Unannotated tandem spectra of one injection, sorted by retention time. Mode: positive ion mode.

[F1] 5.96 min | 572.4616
++++ [> 50 %]: [555.4124]
+++ [15–50 %]: [133.0849 221.1391 229.2158 415.2487 553.3409 556.4186 566.9203 567.4188]
++ [4–15 %]: [177.1104 185.1882 227.1265 273.2415 283.1720 309.1859 335.2757 381.2277 399.2345 400.2392 403.8170 518.4413 544.9108]

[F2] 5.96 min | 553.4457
++++ [> 50 %]: [544.9069 545.4038]
+++ [15–50 %]: [203.1812 221.1395 248.1848 256.7180 311.7057 322.3478 323.3443 382.8206 416.3316 430.7442 501.3952 527.4935 534.4432 539.4971 545.9174 546.4039 550.2592 550.3326 551.3531]
++ [4–15 %]: [403.3037]

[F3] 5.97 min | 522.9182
++++ [> 50 %]: [489.8521 520.8735 521.3651]
+++ [15–50 %]: [119.0866 204.1555 206.9649 247.9231 292.2094 322.3471 380.2596 412.3332 412.8317 425.8413 438.2759 444.3674 468.3169 488.4186 490.3599 502.8699 516.3625 516.8174 517.5770]

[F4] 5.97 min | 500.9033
++++ [> 50 %]: [478.8652 481.3388 497.9998 498.3640 499.3620]
+++ [15–50 %]: [207.1194 222.2178 235.1994 251.1926 266.2888 283.0987 302.1968 392.3080 426.3293 444.3696 445.3141 447.8521 475.3890 485.3455 488.3896 494.8857 498.4638]

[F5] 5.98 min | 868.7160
++++ [> 50 %]: [292.2115 322.3454 323.3492 380.2633 550.8002]
+++ [15–50 %]: [123.0460 123.1188 164.1056 216.1223 233.0972 248.2000 294.3169 312.1833 315.2328 397.2576 528.6402 529.4268 567.3565 617.4288 625.2987 637.7441 692.5562]

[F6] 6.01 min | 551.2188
++++ [> 50 %]: [149.0596]
+++ [15–50 %]: [105.0329 133.0860 193.0853 544.9055]
++ [4–15 %]: [150.0625 194.0905 199.1292 221.1433 227.1319 249.8929 318.7655 341.1010 342.1106 381.7050 385.1237 403.8189 500.3585 545.4049 545.9017 548.4676 549.3975]

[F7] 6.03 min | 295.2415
++++ [> 50 %]: [179.1429 257.2477 277.2178]
+++ [15–50 %]: [121.1014 135.1172 221.1521 278.2176]
++ [4–15 %]: [107.0851 119.0844 135.0801 141.0922 149.0215 149.1311 151.1110 161.1021 161.9352 163.1120 163.1481 235.1684 259.2016 275.2577 293.2061]

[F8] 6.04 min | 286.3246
++++ [> 50 %]: [117.0876 171.1322 201.1825 211.1994 217.2021 268.2965]
+++ [15–50 %]: [103.0735 191.1779 233.2120 248.2518 251.0665 271.2341]

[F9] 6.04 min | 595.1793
++++ [> 50 %]: [577.1327]
+++ [15–50 %]: [149.0243 193.0500 342.0668 385.0956 578.1381 593.3297]
++ [4–15 %]: [175.0399 191.0707 219.0667 314.2733 341.0638 359.0711 386.0960 403.8237 498.7942 577.2994 579.1423 582.9338 583.4405 583.9339 591.9477]

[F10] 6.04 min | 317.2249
++++ [> 50 %]: [105.0336 149.0596 177.0908]
+++ [15–50 %]: [106.0866 111.0874 123.1187 147.0772 150.0614 178.0912 179.1487 192.1302 254.2392 263.2391]

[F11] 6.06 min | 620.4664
++++ [> 50 %]: [321.1141 603.4112]
+++ [15–50 %]: [131.0678 133.0845 149.0217 215.0859 221.1420 227.1275 233.1883 296.3412 309.2814 310.2776 318.1233 321.0769 321.2426 359.2069 362.9053 491.2877 492.3148 577.1260 578.1229 604.4269]

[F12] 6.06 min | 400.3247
++++ [> 50 %]: [163.0745 271.1533]
+++ [15–50 %]: [121.0641 272.1606 383.2771]
++ [4–15 %]: [105.0330 106.0333 118.0765 120.0889 133.0863 164.0802 165.0918 177.1150 199.0899 209.1178 217.1465 226.2151 227.1302 229.0926 277.2157 296.2976 384.2901]

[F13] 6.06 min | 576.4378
++++ [> 50 %]: [559.3824]
+++ [15–50 %]: [133.0831 137.0968 163.0743 165.0901 277.2165 321.2452 405.7108 447.2557 560.3842 567.4160]
++ [4–15 %]: [147.0815 193.0462 251.1673 286.2989 312.1938 403.2397 415.2369 445.3507 558.3636 572.4349 572.9137]

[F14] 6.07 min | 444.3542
++++ [> 50 %]: [315.1805 427.3057]
+++ [15–50 %]: [165.0904 316.1820 428.3095]
++ [4–15 %]: [121.0651 133.0862 163.0763 177.1144 178.1219 227.1276 233.1876 277.2150 321.2434 399.0712 407.3264 429.3115 442.3895]
+ [≤ 4 %]: [221.1355 271.1578 312.0683 322.2466]

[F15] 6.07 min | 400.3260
++++ [> 50 %]: [271.1536]
+++ [15–50 %]: [105.0327 163.0764 272.1584 383.2785 384.2849]
++ [4–15 %]: [121.0823 122.0687 129.0206 131.0815 133.0877 135.0785 138.0950 145.0972 165.0904 171.1010 177.1086 183.1010 185.1294 281.2419 302.2971 382.2918]

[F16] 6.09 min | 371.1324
++++ [> 50 %]: [105.0332 163.0748 283.2640]
+++ [15–50 %]: [164.0799 310.0931]
++ [4–15 %]: [106.0361 115.0405 165.1284 179.0001 210.9894 213.9997 227.0270 253.0099 284.2654 293.7578 309.0916 310.3124 312.1130 328.2198 355.2631 357.1112 368.1516]

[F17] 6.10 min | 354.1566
++++ [> 50 %]: [105.0329 163.0746 225.1586 293.1152 313.1820 331.1910]
+++ [15–50 %]: [99.0444 121.0691 125.0988 135.1137 164.0750 164.1132 178.0514 218.0703 303.0688 314.1793 324.8750 339.1913 339.2808 352.1877]

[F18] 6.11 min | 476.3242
++++ [> 50 %]: [191.1071]
+++ [15–50 %]: [135.0795 192.1121 253.1422 309.2046]
++ [4–15 %]: [99.0436 105.0774 132.1008 149.0634 173.0949 175.1346 187.1393 239.1522 310.2097 323.1646 387.1461 405.1646 441.3404 457.2820 458.2925 459.2807 460.2841]

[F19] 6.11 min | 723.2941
++++ [> 50 %]: [381.1105]
+++ [15–50 %]: [382.1123]
++ [4–15 %]: [133.0885 163.0749 365.1376 383.1130]
+ [≤ 4 %]: [109.1098 116.1049 125.0566 184.0705 203.1386 250.1821 265.9872 318.0772 347.7913 357.1713 357.9796 384.1094 395.1641 534.2731 552.7798 721.4778]

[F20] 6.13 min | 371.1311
++++ [> 50 %]: [105.0333 163.0748]
+++ [15–50 %]: [106.0333 164.0762 253.0136 293.0302]
++ [4–15 %]: [107.0388 120.1121 121.1029 129.0544 151.0092 171.0022 183.0119 199.0057 218.0997 224.0204 233.9905 283.2617 284.2606 309.0943 368.1370 369.3513]

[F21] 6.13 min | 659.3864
++++ [> 50 %]: [365.1336]
++ [4–15 %]: [127.1485 134.8942 135.1275 163.0731 173.0988 177.0950 191.0103 199.1628 219.1315 239.2383 253.2038 259.1127 279.1584 308.1915 313.8576 349.1385 366.1426 461.3650 482.2166 489.2053 656.4919]

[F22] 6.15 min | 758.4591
++++ [> 50 %]: [421.2322]
+++ [15–50 %]: [399.2493]
++ [4–15 %]: [146.9821 221.0542 299.1595 365.1356 366.1294 400.2539 401.2536 422.2235 435.0917 436.0915 497.3654 755.5176]
+ [≤ 4 %]: [135.0790 319.1489 321.1426 334.6588 361.2319 463.2922 755.0173 756.4962]

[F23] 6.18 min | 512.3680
++++ [> 50 %]: [227.1999 503.8296]
+++ [15–50 %]: [228.2047 504.3290 506.3082 506.8120]
++ [4–15 %]: [101.0230 109.1036 111.0414 263.1479 283.1723 296.1514 337.2024 349.2092 360.7460 469.1565 495.3174 504.8315 509.3196 509.3544 509.8805 510.3416]

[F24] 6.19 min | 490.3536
++++ [> 50 %]: [227.2011]
+++ [15–50 %]: [228.2026 481.8156 482.3158 484.7994]
++ [4–15 %]: [100.0501 133.0854 161.1216 179.1807 227.1679 229.2053 309.2745 313.2874 363.9469 459.2318 471.3391 482.1469 484.2975 485.2982 487.3028 487.9618 488.3599]

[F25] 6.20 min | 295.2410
++++ [> 50 %]: [277.2158]
+++ [15–50 %]: [151.1107 161.1314 257.2444 278.2223]
++ [4–15 %]: [91.0552 95.0840 107.0861 125.0959 133.1024 135.1174 147.1157 162.1331 171.0997 173.1250 177.1329 179.1416 221.1543 231.2102 239.2390 249.2233 279.2294]

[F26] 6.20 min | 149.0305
++++ [> 50 %]: [121.0284]
+++ [15–50 %]: [105.0326 122.0310]

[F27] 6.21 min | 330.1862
++++ [> 50 %]: [149.0233]
+++ [15–50 %]: [91.0539 205.0855]
++ [4–15 %]: [92.0576 121.0283 149.0588 150.0264 206.0899]
+ [≤ 4 %]: [93.0338 99.0583 145.0014 151.0301 167.0359 181.0627 229.0445 239.0679 261.0454 266.0423 313.1465 314.1394 328.2503]

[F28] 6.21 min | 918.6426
++++ [> 50 %]: [321.9284 565.9640 677.9738 789.9909]
+++ [15–50 %]: [227.1977 236.9621 247.9316 250.9124 319.9349 341.9346 342.9212 431.9492 433.9401 453.9518 454.9290 545.9598 566.9415 657.9705 678.9749 790.9893]
++ [4–15 %]: [229.9246 563.9669]

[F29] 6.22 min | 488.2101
++++ [> 50 %]: [91.0543 235.0641 261.0410 271.0849 279.0530 297.0645]
+++ [15–50 %]: [149.0247 149.0464 197.0138 251.1642 253.0752 280.0599 295.0284 298.0657 315.0722 332.1161 381.3282 395.2273 471.3248 477.3380 485.4027 486.3209]

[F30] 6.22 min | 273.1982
++++ [> 50 %]: [225.1278 255.1753]
+++ [15–50 %]: [81.8806 129.0701 138.1323 141.0678 142.0787 153.0708 156.0914 157.0692 175.1083 176.1095 194.9847 197.1306 198.1363 210.1009 211.1041 215.1034 224.1186 227.1408 235.1201 256.1746]

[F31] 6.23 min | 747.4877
++++ [> 50 %]: [177.1082 227.1259 227.2013 297.2389 331.2144 377.1931]
+++ [15–50 %]: [149.0216 165.0544 174.9742 196.9273 228.1938 290.2009 297.0793 335.1173 376.7762 488.1901 529.7881 576.9437 667.4059 726.4871 744.5627 745.6210]

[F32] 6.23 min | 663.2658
++++ [> 50 %]: [351.0993]
+++ [15–50 %]: [352.1023]
++ [4–15 %]: [91.0545 133.0852 144.9630 150.9847 324.3569 334.1610 335.1266 352.6977 353.0951 354.0941 468.3256 551.1727 556.2392 630.8892 655.9789 656.4866 657.4925 659.3949 660.3975 661.4498]

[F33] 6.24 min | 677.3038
++++ [> 50 %]: [365.1360]
+++ [15–50 %]: [366.1403]
++ [4–15 %]: [133.0866 335.1226 367.1428 674.4984 675.5035]
+ [≤ 4 %]: [177.1118 189.0699 221.1424 265.1591 272.7559 283.1690 324.3638 336.1190 361.3033 367.2489 402.3501 657.4788 669.9322 674.9651 675.4172]

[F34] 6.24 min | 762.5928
++++ [> 50 %]: [228.1308 745.5302 747.5427 760.4521]
+++ [15–50 %]: [117.0907 133.0855 175.0981 177.1174 297.2424 313.2029 324.3199 374.1799 397.1785 397.2442 411.1620 415.2426 441.0649 513.3477 577.4501 746.5358 759.4921 760.5366]

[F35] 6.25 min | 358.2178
++++ [> 50 %]: [163.0749]
+++ [15–50 %]: [105.0336]
++ [4–15 %]: [107.0677 111.0456 133.0808 143.0806 164.0721 204.0749 218.0352 276.1538 279.2326 324.3629 325.3283 343.2385]
+ [≤ 4 %]: [109.0995 129.1268 149.0222 159.9704 161.1241 205.1556 286.2586 356.4018]

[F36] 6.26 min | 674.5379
++++ [> 50 %]: [365.1360]
+++ [15–50 %]: [366.1380 657.4750]
++ [4–15 %]: [133.0851 163.0730 177.1133 199.2042 221.1375 243.2292 263.1543 265.1648 335.1254 551.4116 658.4792]
+ [≤ 4 %]: [137.0572 255.2322 287.2575 309.1982 397.2510 487.3470 613.4521 637.4026]

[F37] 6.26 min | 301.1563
++++ [> 50 %]: [103.0755 111.1189 131.0360 245.0785 246.2238 258.2489 285.2883 298.3382]
+++ [15–50 %]: [95.0162 173.1355 178.0965 185.1158 217.1289 221.1521 229.0355 257.2521 299.3404]

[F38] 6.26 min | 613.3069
++++ [> 50 %]: [335.1238]
+++ [15–50 %]: [133.0857 301.1401 336.1304 337.1087]
++ [4–15 %]: [177.1104 199.2092 204.1884 221.1381 265.1631 325.3625 338.7938 360.7991 368.3913 382.8144 388.3578 389.3482 459.2803 532.4501 589.9507 606.9166 611.3784]

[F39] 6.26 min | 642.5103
++++ [> 50 %]: [365.1364]
+++ [15–50 %]: [313.1427 335.1261 634.4765]
++ [4–15 %]: [133.0854 205.0843 255.2374 314.1418 366.1452 367.1356 402.3563 416.3705 444.4092 453.3370 459.2856 500.4731 512.4019 518.8079 541.3550 600.9289 633.9575 636.9058]

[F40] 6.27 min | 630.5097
++++ [> 50 %]: [613.4509]
+++ [15–50 %]: [133.0854 177.1115 335.1242 614.4521]
++ [4–15 %]: [105.0732 117.0902 178.1111 199.2043 221.1361 243.2330 244.2353 255.2273 287.2593 303.2298 353.2226 397.2438 415.2524 459.2802 460.2823 600.9310 615.4566]

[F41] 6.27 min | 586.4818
++++ [> 50 %]: [569.4244 570.4297]
+++ [15–50 %]: [133.0861 177.1132 199.2026 221.1360 243.2310 265.1646 287.2606 324.3652 415.2564 571.4362]
++ [4–15 %]: [117.0914 155.1769 255.2287 303.7614 316.7715 338.7919 353.2202 394.3250 416.2615 507.3242]

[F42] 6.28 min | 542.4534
++++ [> 50 %]: [525.3973]
+++ [15–50 %]: [133.0862 177.1105 243.2307 371.2264 526.4006]
++ [4–15 %]: [134.0918 199.2033 221.1381 261.1068 265.1620 287.2575 294.7663 327.2023 331.2883 353.2200 372.2298 437.3442 481.3674 498.4942 507.4917 527.4009]

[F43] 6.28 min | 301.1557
++++ [> 50 %]: [124.9965 133.0807 136.9291 145.1186 157.0964 174.0732 180.9868 181.1392 223.0274 225.1405 227.2126 240.2386 241.0158 245.0792 266.9996 275.1566 279.2446 282.0590 282.2761 282.3128 285.2820]
+++ [15–50 %]: [257.2405]

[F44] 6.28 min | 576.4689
++++ [> 50 %]: [301.1409 567.9271]
+++ [15–50 %]: [279.1605 302.1454 568.4250]
++ [4–15 %]: [149.0212 205.0826 255.2260 280.1611 360.3075 368.3911 369.3952 374.3252 388.3439 416.3755 430.3944 444.4041 452.7693 474.4125 568.9346 569.4229 574.9188]

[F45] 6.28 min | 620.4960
++++ [> 50 %]: [337.1044 339.1602 344.3538 589.5193 611.9533 612.4508 617.3743 618.3033 618.3910]
+++ [15–50 %]: [135.0430 243.1192 256.8357 287.0662 327.1650 338.1044 357.3513 388.3404 442.9705 444.4030 464.4138 520.8610 617.8870]

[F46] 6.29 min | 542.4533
++++ [> 50 %]: [525.4003]
+++ [15–50 %]: [133.0861 177.1114 371.2252 526.4016]
++ [4–15 %]: [221.1411 243.2326 265.1642 287.2572 327.2039 527.3992]
+ [≤ 4 %]: [161.1180 244.2358 316.7787 360.8026 382.8118 388.3380 437.2098 437.3455 441.3318 498.4910 507.4991]

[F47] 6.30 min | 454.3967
++++ [> 50 %]: [437.3486]
+++ [15–50 %]: [133.0861 177.1114 243.2322 283.1740 438.3500]
++ [4–15 %]: [155.1783 199.2075 221.1358 287.2571 349.2929 439.3514]
+ [≤ 4 %]: [117.0902 155.0978 178.1155 195.1197 239.1462 240.1502 244.2339 265.1588 284.1806 363.1703]

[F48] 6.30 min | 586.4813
++++ [> 50 %]: [133.0840 415.2518 569.4261]
+++ [15–50 %]: [137.0246 177.1115 243.2305 255.2289 265.1662 287.2627 301.1421 393.3125 437.1982 481.3803 570.4335 571.4284]
++ [4–15 %]: [368.3795 419.2775 533.8823 545.9069 546.4179 575.4423 583.9375]

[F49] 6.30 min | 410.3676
++++ [> 50 %]: [393.3219]
+++ [15–50 %]: [133.0864 239.1485 394.3239]
++ [4–15 %]: [107.0717 134.0860 151.0929 155.1800 177.1129 199.2089 221.1393 240.1534 243.2305 244.2325 287.2593 349.2850 371.1560 395.3309]
+ [≤ 4 %]: [111.1196 241.2233 384.8146 390.3294]

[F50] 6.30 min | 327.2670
++++ [> 50 %]: [135.0434 161.0961]
+++ [15–50 %]: [105.0703 118.0773 136.0488 146.0691 162.0995 285.2791]
++ [4–15 %]: [90.0480 91.0564 107.0519 117.0678 123.1187 171.1035 187.0385 205.0842 218.1289 266.9996 267.2726 268.2681 303.2884 325.3279]

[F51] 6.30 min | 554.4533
++++ [> 50 %]: [545.9142 546.4139]
+++ [15–50 %]: [133.0866 227.2009 228.2005 546.9153]
++ [4–15 %]: [109.1015 141.1134 340.1695 360.3154 365.2353 374.3268 386.3623 430.3880 444.3968 474.4017 481.3741 504.4312 535.3325 543.3971 544.5142 551.6821]

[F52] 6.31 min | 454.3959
++++ [> 50 %]: [437.3471]
+++ [15–50 %]: [133.0861 177.1131 243.2310 283.1754 438.3512]
++ [4–15 %]: [155.1797 195.1198 199.2064 221.1377 284.1812 287.2573 393.3189 439.3518]
+ [≤ 4 %]: [178.1138 222.1407 227.1955 244.2373 265.1641 277.1466 288.2601 438.2940]

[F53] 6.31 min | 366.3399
++++ [> 50 %]: [195.1223 349.2957]
+++ [15–50 %]: [324.3265 350.2966]
++ [4–15 %]: [133.0847 155.1768 177.1136 227.1978 243.2321 327.1978 345.2083 347.2835 355.1376]
+ [≤ 4 %]: [92.0246 156.1822 159.0061 167.1452 196.1257 200.2148 207.1823 305.2672 350.2353]

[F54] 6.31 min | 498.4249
++++ [> 50 %]: [481.3722]
+++ [15–50 %]: [133.0864 243.2301 287.2593 327.2019 482.3743]
++ [4–15 %]: [131.0700 155.1787 177.1131 179.1141 221.1404 227.2007 283.1730 295.2522 309.1907 324.3606 329.2399 360.8026 416.3784 418.2053 455.1632 490.4065]

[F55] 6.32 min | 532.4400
++++ [> 50 %]: [523.8990 524.4013]
+++ [15–50 %]: [387.2376 444.4055 524.9002 529.3763 529.8232]
++ [4–15 %]: [127.1095 131.0451 235.1049 344.2639 363.1629 384.3820 479.3376 500.4736 513.3490 517.4729 518.4321 521.3742 524.3201 525.4141 529.3267]

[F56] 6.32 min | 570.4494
++++ [> 50 %]: [227.1996]
+++ [15–50 %]: [536.3352 553.3386 553.3949]
++ [4–15 %]: [121.0647 133.0831 149.0197 177.1161 227.1300 228.2026 239.1461 243.1194 243.1504 291.2280 309.2758 365.2182 365.2439 535.3214 554.3380 554.4010 558.7891 568.8871]

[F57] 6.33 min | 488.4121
++++ [> 50 %]: [479.8726]
+++ [15–50 %]: [480.3755 480.8736]
++ [4–15 %]: [260.2499 269.2310 324.3638 326.2811 336.2355 340.3507 360.8024 374.3275 383.1584 400.3741 416.3621 419.1805 437.1960 442.1968 465.2047 466.2023 468.3136 469.3282 486.3380]

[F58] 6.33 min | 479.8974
++++ [> 50 %]: [227.2008]
+++ [15–50 %]: [368.3884 465.3386]
++ [4–15 %]: [133.0851 163.0781 199.1178 221.0958 228.2033 252.1986 307.1939 316.7820 337.2423 374.3244 382.8184 383.8207 424.3039 432.1537 457.1659 466.3472 472.3116 476.8373 477.3329]

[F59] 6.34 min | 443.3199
++++ [> 50 %]: [195.1225 363.3112]
+++ [15–50 %]: [121.0655 133.0867 169.0578 251.2365 259.7498 292.7465 295.2691 315.1851 317.2691 360.3154 364.3066 400.1872 406.3395 413.2377 429.1007 435.8446 436.3505 436.8574 440.4026 441.2553]

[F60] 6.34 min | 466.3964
++++ [> 50 %]: [385.2897 457.8600 458.3620]
+++ [15–50 %]: [227.2010 386.2916 458.8636]
++ [4–15 %]: [190.0963 199.1263 200.1178 209.1500 228.2039 248.1358 324.3582 326.2811 369.2806 387.2977 402.3611 437.2066 455.3328 459.3590 463.3022 464.3087]

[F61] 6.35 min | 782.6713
++++ [> 50 %]: [292.2101 324.3628 336.2366]
+++ [15–50 %]: [115.0767 116.1061 204.1545 227.1992 248.1844 255.2325 256.2339 275.1270 295.1701 296.3369 300.0817 348.2326 380.2585 381.2660 424.2816 487.2235 779.5023 779.9836 780.5157]

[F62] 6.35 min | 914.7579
++++ [> 50 %]: [320.2437 324.3578 336.2391 337.2403 381.2675 424.2872]
+++ [15–50 %]: [114.0935 165.0517 206.1019 230.1289 237.0813 294.3100 296.3329 311.3512 325.3698 333.1583 380.2627 468.3257 469.3026 699.3427 760.4438 807.6238]

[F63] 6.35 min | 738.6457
++++ [> 50 %]: [204.1621 255.2342 310.3467 324.3628 735.9584]
+++ [15–50 %]: [116.1064 177.1108 248.1863 256.2321 292.2178 325.3677 342.3582 377.2162 380.2644 381.2619 438.1633 481.2652 529.6599 714.4499 726.7462 727.9485 736.4653]

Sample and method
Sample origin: Homo sapiens
Acquired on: maXis
Study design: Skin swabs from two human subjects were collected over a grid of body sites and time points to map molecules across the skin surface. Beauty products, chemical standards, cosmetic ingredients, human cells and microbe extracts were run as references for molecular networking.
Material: skin swab
Title: Topobiographical molecular analysis of human skin
